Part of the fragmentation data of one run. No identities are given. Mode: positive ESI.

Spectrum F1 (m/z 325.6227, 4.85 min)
92.9795 549
113.9654 724
189.0795 375
198.0624 350
201.0671 412
203.0501 549
214.0738 425
220.0629 500
227.0801 450
234.0736 524
246.0935 425
259.1084 524
263.8842 437
271.0987 549
273.0568 362
273.0908 437
273.3143 387
274.9094 387
282.0918 937
285.1139 487
285.7958 462
302.0909 999

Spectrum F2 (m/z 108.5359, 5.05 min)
77.9984 856
86.0060 571
86.9985 999
96.0081 999

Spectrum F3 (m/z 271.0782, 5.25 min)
92.9661 174
132.0107 215
137.0218 139
147.0390 168
161.9249 261
166.0095 139
171.9996 145
188.0233 226
189.9987 168
200.0697 128
226.0312 157
229.0661 134
231.1003 238
233.0390 500
239.0589 139
242.0477 244
251.0407 587
252.0583 621
257.0700 999
260.0644 186
263.0566 296
269.0739 145

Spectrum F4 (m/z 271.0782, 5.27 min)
125.0946 237
135.0820 177
150.1014 177
165.0556 171
176.0263 151
187.1011 223
204.0143 184
218.9309 151
219.0454 164
220.0273 361
229.0824 151
233.0140 223
233.0388 999
234.2673 210
240.2438 171
242.0353 361
243.0420 171
243.9180 223
245.0521 210
247.0790 177
251.0376 361
257.0671 545

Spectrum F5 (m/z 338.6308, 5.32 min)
95.0482 60
98.9755 329
116.9875 139
121.1006 73
134.9957 73
135.0810 101
158.0152 141
176.0239 124
181.1040 57
211.0964 62
216.0854 72
216.1142 89
220.0682 80
220.0922 85
234.0905 308
243.0932 249
250.1107 89
264.1097 93
304.1086 105
311.0651 65
313.0746 82
337.1050 999

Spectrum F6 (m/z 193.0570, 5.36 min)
86.9562 430
125.9835 190
133.0638 253
135.0426 759
136.0500 303
146.0246 266
148.0332 291
155.0887 228
157.0657 519
161.0390 632
164.0398 405
170.0362 797
179.0168 303
179.0472 999
181.0323 341
185.0614 139

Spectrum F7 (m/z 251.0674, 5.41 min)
250.9887 6
251.0670 999

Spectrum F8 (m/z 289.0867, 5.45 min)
170.0403 38
175.0376 79
211.0753 78
229.0852 220
230.0888 31
248.0607 52
251.0667 111
257.0656 282
266.0701 675
267.0701 50
269.0778 32
275.0754 999
276.0776 39
278.0787 51
284.0797 51
285.0453 41
287.0840 64

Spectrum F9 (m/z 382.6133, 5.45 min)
175.0388 41
211.0752 58
213.0543 30
229.0848 160
257.0651 256
266.0712 563
267.0719 35
275.0746 247
285.0416 79
303.0526 170
304.0547 40
321.0649 36
362.0998 121
363.1074 31
371.1050 999
372.1068 102
380.1085 271
381.1108 44

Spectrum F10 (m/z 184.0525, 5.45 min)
97.9687 31
128.0611 32
129.0743 31
133.0379 49
141.0718 35
142.0471 36
151.0531 43
152.0314 177
157.0637 55
159.9717 34
161.0360 834
164.0540 46
170.0414 999
179.0473 246
182.0520 166
184.0559 43

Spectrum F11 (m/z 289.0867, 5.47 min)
155.0869 49
159.0459 35
161.0364 43
175.0390 140
183.0793 31
187.0401 81
211.0748 70
213.0554 54
229.0866 430
230.0897 74
248.0634 89
251.0681 270
257.0656 249
266.0718 920
267.0751 61
269.0767 107
275.0757 999
276.0773 108
278.0799 67
285.0413 66
287.0827 59

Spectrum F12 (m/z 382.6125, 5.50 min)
175.0376 71
187.0401 39
211.0796 40
229.0863 136
248.0590 40
257.0646 222
266.0699 559
275.0743 235
285.0431 90
303.0540 171
362.0980 105
371.1045 999
372.1095 93
373.1042 30
380.1084 394

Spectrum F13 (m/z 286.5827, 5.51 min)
152.0297 45
170.0437 59
175.0367 58
183.0793 52
211.0727 38
213.0518 58
229.0858 199
230.0929 42
248.0491 47
257.0645 335
266.0706 727
273.0741 100
275.0757 999
285.0441 79

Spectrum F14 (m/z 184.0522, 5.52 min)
97.9677 94
114.9672 54
143.0272 83
147.0357 162
151.0228 43
152.0310 345
153.0678 39
155.0860 140
160.9740 57
161.0353 925
162.0070 57
162.0330 43
164.0407 39
165.0654 39
166.0648 49
170.0401 999
172.0348 52
174.9851 43
178.9928 52
179.0443 324
182.0485 196
184.0560 114

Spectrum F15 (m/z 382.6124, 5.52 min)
173.0592 47
183.0807 68
229.0847 92
248.0571 104
257.0618 337
258.0702 56
266.0265 60
266.0719 560
267.0317 65
267.0684 58
275.0744 274
285.0429 75
303.0528 153
304.0631 51
321.0660 71
362.0975 270
362.2791 65
371.0454 51
371.1048 999
372.1064 199
375.2196 51
380.1084 239

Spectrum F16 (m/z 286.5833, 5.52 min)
155.0845 58
175.0364 47
186.0596 35
189.0522 35
207.0159 35
213.0539 56
222.1488 50
229.0864 425
230.0166 35
245.0796 36
248.0631 52
257.0640 292
262.9103 43
262.9447 46
265.7561 43
266.0704 681
266.1649 43
266.2848 52
269.2348 39
272.1833 50
273.0755 67
275.0739 999

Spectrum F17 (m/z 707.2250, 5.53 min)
251.0675 999
252.0714 151
269.0760 264
275.0799 62
371.1031 124
380.1018 32
476.1393 172
477.1449 45
479.1452 301
480.1494 54

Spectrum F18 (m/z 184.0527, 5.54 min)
97.9655 76
113.9522 79
124.0363 72
141.9594 225
142.0028 67
147.0389 104
152.0282 271
153.0703 91
159.0670 67
159.9662 222
161.0357 540
162.0336 74
163.0323 67
165.0700 136
170.0407 999
170.1650 106
173.0473 215
173.2129 67
178.0549 79
178.9974 74
179.0453 560
182.0476 155

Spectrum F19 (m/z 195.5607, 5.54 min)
115.0314 46
122.0349 44
128.0696 56
134.0160 80
135.0432 72
143.0287 45
152.0264 276
154.0746 53
155.0871 64
161.0363 678
161.1186 46
170.0413 999
173.0492 45
174.9816 93
175.2133 46
176.0939 45
179.0456 325
182.0508 271
184.0518 227
190.9872 46
192.9550 42
193.0571 491

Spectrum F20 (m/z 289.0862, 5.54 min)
161.0373 63
175.0378 155
213.0575 71
229.0859 320
230.0884 73
248.0429 69
251.0676 272
257.0652 175
259.0870 95
263.9549 61
266.0379 108
266.0696 999
266.2852 93
269.0812 116
269.2143 67
271.0258 99
273.0606 67
275.0768 622
276.0707 101
278.0808 60
285.0519 65
287.0856 86

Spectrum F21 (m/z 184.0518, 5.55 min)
94.9560 90
97.9680 271
127.0242 132
128.0591 148
131.9768 70
138.0378 103
141.9627 243
142.9825 333
147.0349 152
152.0303 218
152.0613 144
154.0595 66
155.0775 45
159.9679 456
161.0360 999
169.0219 107
170.0397 880
172.9687 185
179.0452 699
180.0481 148
182.0497 341

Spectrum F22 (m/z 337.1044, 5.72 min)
185.0957 50
185.1330 48
191.0714 46
197.0350 48
201.1658 52
210.0908 52
219.0812 54
221.0656 46
240.1309 46
252.1032 60
263.9236 93
276.1255 48
294.1382 60
295.9191 52
297.9013 50
302.0990 54
303.0447 68
303.1191 50
320.9968 97
325.0902 56
335.2137 64
337.1031 999

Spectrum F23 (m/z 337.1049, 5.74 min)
112.9984 60
150.0096 51
159.1094 35
201.0535 45
208.0406 47
211.0885 38
217.0900 45
227.0609 38
227.1049 58
229.0841 38
248.9373 36
251.0755 62
258.0187 35
263.0150 38
289.9242 58
295.0851 62
312.9252 53
334.8074 53
334.8798 47
335.1423 44
335.2133 44
337.1043 999

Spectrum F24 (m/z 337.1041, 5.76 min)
157.0646 64
177.0495 75
199.0229 66
219.1809 117
225.0711 73
229.0889 110
234.9586 68
257.0063 57
259.0992 187
303.0597 95
305.0836 331
305.3157 75
306.1008 106
306.8307 64
308.0844 60
308.1543 71
313.1936 62
316.2189 71
319.0663 62
334.8546 95
335.0714 77
337.1023 999

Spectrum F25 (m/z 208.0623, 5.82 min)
105.0337 64
143.9939 198
147.0218 112
153.0682 110
158.0174 85
161.0125 100
162.0263 68
166.0355 73
176.0424 359
179.9660 71
183.0843 64
185.0485 889
185.2248 78
187.7801 66
192.1704 83
194.0521 982
197.0299 71
199.0644 125
200.0386 127
204.0532 90
206.0573 178
208.0619 999

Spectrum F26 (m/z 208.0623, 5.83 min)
84.9594 146
114.9709 70
121.1026 41
128.9355 45
128.9506 38
129.0660 46
144.0560 67
153.1125 57
155.0402 67
157.1093 46
167.0405 69
176.0457 165
180.0599 41
184.9680 125
185.0452 999
185.0944 39
194.0247 46
194.0523 458
198.0626 43
199.0552 146
205.0236 45
208.0643 218

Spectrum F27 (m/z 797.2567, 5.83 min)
281.0776 999
282.0824 132
299.0897 270
300.0882 34
539.1669 368
540.1718 70
795.4773 45

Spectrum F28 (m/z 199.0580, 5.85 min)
105.0485 111
117.0719 71
135.0363 80
140.9616 83
147.0809 92
153.0418 111
154.0477 142
155.0815 92
156.9756 105
158.0008 80
168.9640 71
169.9917 133
170.1944 105
174.9734 999
176.0142 71
176.9800 151
180.0892 89
184.0766 89
185.0447 68
192.9814 336
194.0416 74
197.0534 139

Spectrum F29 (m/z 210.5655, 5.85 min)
80.9506 148
105.0662 148
133.9825 140
151.1450 113
160.0281 105
162.0548 96
169.0314 122
172.0521 92
176.0395 118
185.0451 999
187.0435 179
193.8879 157
194.0261 100
194.0511 951
197.0563 624
198.0638 161
199.0659 122
206.0602 227
208.0029 105
208.0367 140
208.0603 467
208.1425 148

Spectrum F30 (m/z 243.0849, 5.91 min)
113.9653 215
119.0457 264
131.9782 225
143.0851 264
147.0403 245
160.9939 284
167.0898 225
175.0387 999
186.1106 235
187.0743 235
189.0487 783
199.0383 666
203.0343 255
203.0701 441
203.2188 255
214.1286 411
217.0666 274
227.0692 421
227.1087 225
230.0516 255
231.0876 333
241.0855 353

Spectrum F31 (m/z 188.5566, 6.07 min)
117.0584 69
118.0407 62
129.0460 57
131.0486 999
131.0855 45
143.0878 104
156.0961 50
159.0238 45
159.0442 149
160.0491 45
168.0455 73
171.1002 47
177.0518 85
186.0551 107
187.0357 114

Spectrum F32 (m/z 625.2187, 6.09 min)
183.0799 59
210.0671 127
211.0749 66
225.0900 135
262.0752 943
263.0780 62
271.0806 466
280.0860 999
281.0875 92
289.0919 330
317.0702 91
383.1232 721
384.1303 141
386.1308 148
392.1279 922
393.1236 121
404.1393 70
504.1729 392
504.6745 432
505.1745 126
505.6797 76
622.0322 121

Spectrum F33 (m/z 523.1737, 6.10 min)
265.0833 999
266.0862 134
281.0780 205
282.0819 32
288.0827 31
299.0879 49
399.1187 35

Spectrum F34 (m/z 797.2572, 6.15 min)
281.0784 999
282.0815 159
299.0884 295
300.0934 51
416.1231 65
536.1616 113
536.6654 47
539.1675 337
540.1714 88

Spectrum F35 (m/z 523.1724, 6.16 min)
260.0985 53
265.0822 999
266.0873 139
281.0763 211
296.0827 50
401.1207 63
410.1212 36
416.1175 37
521.1583 43

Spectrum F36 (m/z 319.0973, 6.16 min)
189.0505 40
204.0331 39
205.0466 83
217.0514 132
229.0456 83
241.0843 62
259.0946 389
273.0572 38
278.0728 178
279.0280 38
281.0787 772
287.0772 266
287.2950 46
296.0809 859
296.3319 38
297.0887 74
299.0936 176
305.0366 54
305.0867 999
314.0871 38
315.0465 86
317.0918 58

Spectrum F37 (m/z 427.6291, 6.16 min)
170.0962 112
189.0570 160
229.0562 133
241.0992 143
259.0955 559
260.0837 109
260.1146 153
278.0695 157
287.0766 430
293.2334 109
296.0807 668
297.0832 133
309.9135 130
333.0636 181
334.0672 198
354.8799 123
361.0571 406
379.0715 409
380.0779 235
407.1185 382
416.1210 999
425.1225 518

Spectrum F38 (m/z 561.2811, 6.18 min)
81.0311 134
151.0725 59
175.1283 57
217.0454 57
243.1745 252
244.1730 69
259.1012 233
261.1980 57
267.1265 59
290.0714 61
303.1915 999
303.3702 61
304.1493 154
304.1996 156
305.1868 89
307.1432 63
316.0934 87
324.1921 77
337.1098 140
409.8085 65
447.4240 63
519.5069 59

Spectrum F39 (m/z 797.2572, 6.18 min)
178.0651 43
189.0542 43
278.8728 47
281.0775 999
282.0766 78
299.0926 143
384.3713 50
384.9066 54
435.0503 54
469.2011 55
507.1894 57
509.7870 45
514.0698 57
538.0283 78
539.1656 221
563.1465 52
566.8327 52
585.9106 64
662.7841 52
708.6887 50
729.8367 54
747.7743 80

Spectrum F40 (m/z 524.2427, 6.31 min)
267.0999 225
268.1004 53
280.1295 999
281.0749 40
281.1340 137

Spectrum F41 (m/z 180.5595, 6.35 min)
84.9576 45
120.0560 104
128.9993 127
131.0488 134
150.0238 71
152.0576 82
159.0356 101
160.0472 209
165.0700 104
169.0492 485
169.9559 119
173.0096 86
177.0531 75
178.0562 999

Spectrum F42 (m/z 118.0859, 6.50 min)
75.0566 68
118.0863 999

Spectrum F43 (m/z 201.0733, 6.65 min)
88.9736 97
113.9670 63
114.9732 84
116.0630 92
121.0968 63
148.0265 63
149.0325 82
149.9996 60
159.0508 75
165.0294 63
165.0461 80
168.8898 77
169.0613 84
173.0442 65
176.9779 198
178.0588 999
178.2140 65
187.0615 844
190.0328 94
192.0636 128
197.0570 164
201.0771 268

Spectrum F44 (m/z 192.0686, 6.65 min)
135.0804 36
138.0220 37
139.0350 30
147.0397 37
149.0363 66
160.0432 30
169.0503 117
178.0580 999
179.0550 36
180.8759 40
181.0689 39
187.0619 414
187.9348 31
190.0443 60
190.0678 193

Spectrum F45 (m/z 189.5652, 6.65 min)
111.0787 60
115.0458 69
124.0192 96
131.0492 72
143.0183 114
144.0520 78
149.0367 66
149.9895 48
155.0483 75
159.0314 78
161.0531 84
169.0670 81
178.0232 96
178.0593 405
181.0629 57
184.0906 96
187.0352 48
187.0642 999
188.0443 63

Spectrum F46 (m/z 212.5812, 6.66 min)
95.9618 80
102.9662 83
114.9679 113
115.0151 89
116.9697 86
124.9705 86
125.9890 104
139.9902 89
146.9607 101
169.0620 77
172.0796 74
175.9808 83
178.0609 144
183.1125 77
186.1584 120
187.0619 80
187.1374 95
190.0605 104
199.0696 104
200.0555 999
201.0754 196
210.0739 80

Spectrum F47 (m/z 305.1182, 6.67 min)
229.0894 36
245.1151 93
262.0698 45
267.0989 84
269.0309 41
282.1025 306
291.1067 999
292.1082 66
294.1121 41
303.1167 31

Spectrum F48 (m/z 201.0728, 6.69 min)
128.9495 89
143.9636 89
146.9620 171
149.9810 126
154.1514 116
157.0675 75
158.9729 181
161.1005 89
168.0586 89
169.0542 82
174.9836 92
176.1411 123
176.9704 133
177.9520 78
178.0581 900
180.1864 78
182.0691 130
187.0627 999
193.2024 113
194.9819 164
195.0493 113
201.0724 948

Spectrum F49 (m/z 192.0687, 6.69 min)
147.0411 40
148.0395 54
149.0391 44
152.1175 40
158.0334 56
159.0431 60
160.0471 68
161.0341 58
162.0466 52
168.9534 56
169.0493 54
171.0090 46
171.0461 50
172.0850 68
175.0302 75
178.0562 999
179.0591 89
187.0276 58
187.0598 266
189.0474 42
190.0674 280
192.0693 224

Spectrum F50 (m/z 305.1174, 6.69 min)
159.0846 34
179.0588 39
226.8176 42
229.0864 72
245.1175 189
250.0814 32
251.0209 37
262.0865 30
263.2566 32
267.0974 127
270.0761 34
274.0445 30
281.0653 43
282.1036 353
282.3074 47
283.0239 31
283.1045 59
285.7811 40
291.0453 43
291.1071 999
292.1151 96
293.1066 45

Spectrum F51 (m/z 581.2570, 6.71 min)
102.0894 21
169.0455 34
209.0760 22
214.1608 21
227.1265 53
249.1106 21
337.0726 25
337.1048 98
338.1095 28
355.1362 89
360.1179 24
395.1702 39
400.3555 25
430.3417 20
434.0223 19
435.2047 22
534.2477 30
537.5721 20
547.5512 19
579.2621 116
579.3305 21
581.2558 999

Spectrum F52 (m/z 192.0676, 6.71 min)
125.0064 206
135.0408 110
135.1134 110
148.0441 161
161.0591 77
165.0356 168
169.0321 187
178.0545 264
180.0493 193
182.0481 180
187.0607 999
190.0582 206

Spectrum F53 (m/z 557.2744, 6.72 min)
95.0482 265
119.0830 152
133.0992 138
157.1002 177
161.0608 338
169.0973 208
179.0859 144
187.0990 217
209.0978 205
215.1424 408
233.1332 135
241.1211 141
243.1727 183
339.1893 155
351.1555 155
367.1911 999
368.1955 180
373.1837 175
395.1874 245
445.6556 155
455.2079 614
557.2804 523

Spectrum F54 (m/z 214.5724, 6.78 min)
84.9625 106
143.9952 108
145.0016 49
149.0123 87
155.0832 54
156.0459 94
161.0388 120
169.0399 56
170.0249 56
183.1082 56
184.2373 49
185.0608 134
191.0321 61
193.0590 179
194.0521 59
195.0548 80
199.9372 59
202.0589 71
203.0630 376
209.0943 89
212.0704 999
212.2192 61

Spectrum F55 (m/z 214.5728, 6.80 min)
85.0646 132
125.9857 203
143.0280 147
143.9906 152
145.0622 147
162.0081 152
168.0395 162
175.0208 122
181.0969 213
185.0344 162
189.0477 299
193.0554 553
193.0931 147
195.0686 137
197.1166 127
200.9332 132
202.0611 167
203.0646 583
209.0573 162
212.0704 999
212.2480 137
213.0608 335

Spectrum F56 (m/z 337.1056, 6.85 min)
105.0744 43
112.9889 38
135.0799 73
141.0059 43
159.1171 42
183.0722 45
194.0599 50
214.0512 42
231.8766 45
251.9228 62
253.1229 35
297.1192 62
303.0812 58
312.9028 55
312.9306 52
314.9313 40
322.0383 45
333.8636 58
335.1224 175
335.2180 37
335.2433 38
337.1017 999

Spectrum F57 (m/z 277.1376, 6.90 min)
79.0547 44
97.0848 40
147.0295 40
156.0373 115
175.0396 53
212.9062 41
215.0158 43
215.0776 53
216.9411 51
225.0128 44
235.0443 40
236.9335 58
248.0024 62
250.9421 54
253.0763 40
254.9726 57
257.0557 78
263.1374 45
264.0693 75
265.3043 45
273.0976 50
277.1386 999

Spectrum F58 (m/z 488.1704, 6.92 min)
189.0536 24
201.0390 28
229.0412 22
244.0602 312
245.0641 43
259.0957 29
265.0800 37
272.0107 22
272.0550 454
273.0183 22
273.0526 92
274.0659 25
368.8828 32
381.2870 22
415.1226 21
428.8394 19
446.8711 41
464.8755 47
470.1516 57
471.1760 136
472.1752 31
488.1707 999

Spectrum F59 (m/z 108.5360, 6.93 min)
86.5446 87
86.8173 48
87.0066 113
87.8076 57
95.0115 122
98.5115 999

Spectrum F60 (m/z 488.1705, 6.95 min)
163.0455 48
189.0572 136
201.0493 101
216.0570 51
243.0948 56
244.0619 431
245.0625 97
259.0969 45
265.0860 83
269.1227 70
272.0557 605
273.0605 226
339.1472 57
408.0020 49
437.1830 47
446.8575 58
464.8741 114
470.1591 78
471.1228 52
471.1787 145
472.1973 56
488.1697 999

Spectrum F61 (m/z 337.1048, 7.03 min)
123.0377 106
155.0685 90
190.1216 171
200.0364 82
201.9437 90
219.2163 106
231.0933 102
258.7707 147
270.9665 118
279.0595 106
288.0865 94
289.0277 98
290.8951 122
292.0268 94
292.9130 86
294.9268 118
297.1285 122
299.2077 155
304.9366 102
335.1281 942
335.2507 114
337.1019 999

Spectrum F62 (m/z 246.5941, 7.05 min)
117.0547 279
130.1635 442
131.0034 209
131.0497 628
137.0164 337
155.0977 314
177.0554 302
184.0444 395
185.0580 383
187.0412 488
189.0141 267
189.0542 999
193.0300 290
213.0735 290
214.0551 360
215.0972 325
222.1184 383
229.0837 360
231.9418 325
232.9551 325
239.9363 302
241.0530 720

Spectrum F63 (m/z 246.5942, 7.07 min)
88.0743 185
114.9819 193
120.0536 176
128.9516 193
132.0510 227
158.0732 210
167.8255 336
169.0296 193
175.0362 285
177.0535 210
183.0245 269
189.0544 999
191.0352 218
197.0358 327
214.0616 327
215.1121 311
221.0767 227
224.7775 235
226.0778 269
234.0627 386
235.0840 344
245.0690 353

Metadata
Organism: Citrus sinensis
MS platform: maXis 4G
Preparation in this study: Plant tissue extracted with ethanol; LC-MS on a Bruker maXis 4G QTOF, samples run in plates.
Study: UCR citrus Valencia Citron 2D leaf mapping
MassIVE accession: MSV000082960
